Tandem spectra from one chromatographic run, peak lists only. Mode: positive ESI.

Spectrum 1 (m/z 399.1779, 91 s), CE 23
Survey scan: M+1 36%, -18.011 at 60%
66.0714 16
107.8575 16
256.8200 24
301.7516 16
312.0835 18
331.8038 18
399.1773 999

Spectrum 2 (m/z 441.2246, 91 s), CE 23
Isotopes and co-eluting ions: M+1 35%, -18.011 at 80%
55.9497 16
87.9449 18
98.0082 16
108.1377 16
126.0390 15
128.9891 15
202.0658 30
222.7815 16
415.2622 18
441.2244 999

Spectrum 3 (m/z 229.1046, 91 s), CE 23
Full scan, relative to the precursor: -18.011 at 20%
83.9094 9
160.6491 10
192.1830 9
229.1046 999

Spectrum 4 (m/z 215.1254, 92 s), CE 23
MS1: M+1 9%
215.0711 15
215.0906 18
215.1252 999

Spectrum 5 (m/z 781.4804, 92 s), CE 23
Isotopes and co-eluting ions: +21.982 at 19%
93.9267 266
108.0826 296
202.0893 577
428.6981 296
430.6952 573
432.6945 864
434.6908 416
488.6550 399
490.6520 939
498.8118 293
548.6108 999
550.6050 371

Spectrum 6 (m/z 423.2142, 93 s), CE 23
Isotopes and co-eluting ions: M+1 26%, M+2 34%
52.0275 23
69.0732 24
85.9561 22
114.0850 22
170.9941 24
198.8082 22
202.0780 167
203.0819 39
243.0910 22
423.2148 999

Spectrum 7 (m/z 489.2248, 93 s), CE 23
58.9927 19
62.0548 24
71.0205 23
80.9479 30
181.0547 20
196.0703 19
254.8239 50
256.8200 26
400.9846 32
440.1125 24
489.2244 999

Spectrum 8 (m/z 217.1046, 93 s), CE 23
64.0697 13
80.9478 121
90.9766 50
92.8736 16
111.9160 13
155.0703 45
199.0969 20
202.0778 94
203.0811 32
208.2619 14
217.1049 999

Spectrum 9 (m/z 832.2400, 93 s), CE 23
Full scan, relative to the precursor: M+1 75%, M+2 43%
149.0453 105
184.1157 101
202.0777 603
203.0829 95
221.0841 163
239.0952 137
281.0516 166
299.0623 308
355.0699 999
399.7579 128
415.0363 209
429.0900 121
430.6985 143
457.7179 126
473.1463 107
503.1056 121
515.6732 198
631.5907 96

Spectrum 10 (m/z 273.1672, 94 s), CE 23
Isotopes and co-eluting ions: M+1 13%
273.0721 6
273.1301 54
273.1669 999

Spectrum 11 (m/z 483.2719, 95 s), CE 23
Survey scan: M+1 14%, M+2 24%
54.9783 31
103.8922 38
267.9026 40
330.8086 33
483.2714 999

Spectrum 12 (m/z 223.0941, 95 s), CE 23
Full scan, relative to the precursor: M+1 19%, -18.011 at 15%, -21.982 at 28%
65.0401 36
88.9782 39
158.0435 38
223.0943 999

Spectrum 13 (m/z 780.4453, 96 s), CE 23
196.8658 114
216.9237 101
254.8239 190
256.8218 227
314.7799 216
372.7388 341
428.6993 320
430.6960 999
432.6944 449
486.6575 272
488.6556 610
490.6519 470
544.6169 125
546.6135 590
548.6105 595
604.5704 211
606.5688 343
664.5265 145

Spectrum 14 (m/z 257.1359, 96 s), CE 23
80.9478 47
82.9450 14
95.9013 9
113.0497 9
124.1102 7
212.7827 8
257.1358 999

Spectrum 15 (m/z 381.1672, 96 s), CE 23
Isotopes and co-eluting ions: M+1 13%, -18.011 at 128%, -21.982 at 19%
74.0976 29
153.0832 28
202.0894 67
381.1673 999

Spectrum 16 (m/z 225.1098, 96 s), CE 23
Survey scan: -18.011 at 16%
57.9536 29
109.1007 28
173.9000 25
188.2356 26
225.1098 999

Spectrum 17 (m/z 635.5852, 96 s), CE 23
87.9007 811
90.0578 927
123.8797 879
202.1411 999
202.8268 880
405.4074 944

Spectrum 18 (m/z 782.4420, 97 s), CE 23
256.8210 328
314.7791 221
372.7383 465
374.7359 297
428.7004 164
430.6974 928
432.6932 999
434.6911 242
486.6591 113
488.6536 467
490.6522 832
492.6503 337
546.6139 267
548.6113 805
550.6064 434
606.5684 229
608.5663 174
666.5253 130

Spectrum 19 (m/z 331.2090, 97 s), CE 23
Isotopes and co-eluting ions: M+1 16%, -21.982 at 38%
109.8764 6
117.9288 7
140.0568 6
145.0882 7
202.0659 12
207.9091 5
228.9698 9
253.1317 8
331.2091 999

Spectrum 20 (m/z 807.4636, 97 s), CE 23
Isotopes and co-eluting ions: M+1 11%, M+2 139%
256.8203 382
370.7411 219
372.7394 414
399.7574 249
428.6996 244
430.6969 614
432.6940 423
457.7161 496
459.7133 245
488.6562 999
490.6527 684
515.6735 331
517.6715 240
546.6136 342
548.6124 520
575.6288 215
604.5751 266
606.5699 382

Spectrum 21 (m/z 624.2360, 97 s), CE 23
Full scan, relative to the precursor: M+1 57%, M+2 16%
164.0439 430
178.8974 471
185.0570 482
202.0892 999
207.0137 509
331.7200 482
419.1350 453
536.4788 507
557.9701 417

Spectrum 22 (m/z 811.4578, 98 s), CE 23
254.8233 289
256.8206 503
372.7386 429
374.7350 532
376.7354 289
432.6956 570
434.6922 515
459.7138 595
461.7087 350
490.6541 774
492.6501 999
519.6672 419
548.6072 295
550.6078 499
552.6064 292
608.5641 425
728.3429 299
805.2093 310

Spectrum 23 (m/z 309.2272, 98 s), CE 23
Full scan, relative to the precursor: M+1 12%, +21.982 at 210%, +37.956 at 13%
101.0244 147
107.0620 156
174.0584 999
202.0894 287
209.0445 136
263.1219 386
271.0775 135
278.8917 137
291.1181 135

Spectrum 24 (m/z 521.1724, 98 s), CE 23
126.0264 34
135.8703 31
228.9585 34
228.9702 43
330.2798 34
521.1716 999

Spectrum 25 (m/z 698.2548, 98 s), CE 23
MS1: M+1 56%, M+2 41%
132.0377 712
221.0852 672
259.8237 809
351.7467 845
362.4360 666
559.3083 999
568.5975 733

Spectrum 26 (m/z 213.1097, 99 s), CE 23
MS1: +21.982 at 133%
76.0526 32
88.9636 30
201.0241 42
213.1097 999

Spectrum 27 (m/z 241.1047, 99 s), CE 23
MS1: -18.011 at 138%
166.0602 50
214.8167 39
241.1047 999

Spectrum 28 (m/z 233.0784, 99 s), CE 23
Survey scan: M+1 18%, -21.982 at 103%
126.8716 34
141.9101 36
221.8761 34
233.0779 999

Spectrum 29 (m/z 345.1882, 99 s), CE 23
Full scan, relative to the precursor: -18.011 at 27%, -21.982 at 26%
103.0979 29
116.0982 27
136.8330 34
276.2491 29
345.1872 999

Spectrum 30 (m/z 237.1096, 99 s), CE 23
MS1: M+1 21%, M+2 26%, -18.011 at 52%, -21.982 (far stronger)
60.0906 35
237.1099 999

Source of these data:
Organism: Homo sapiens
MS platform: Thermo Orbitrap Exploris 240
This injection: treatment: mock infection; strain: HFF-hTERT fibroblasts; time: 48 hours post infection; material: cultured fibroblast cells; infection status: Uninfected
Data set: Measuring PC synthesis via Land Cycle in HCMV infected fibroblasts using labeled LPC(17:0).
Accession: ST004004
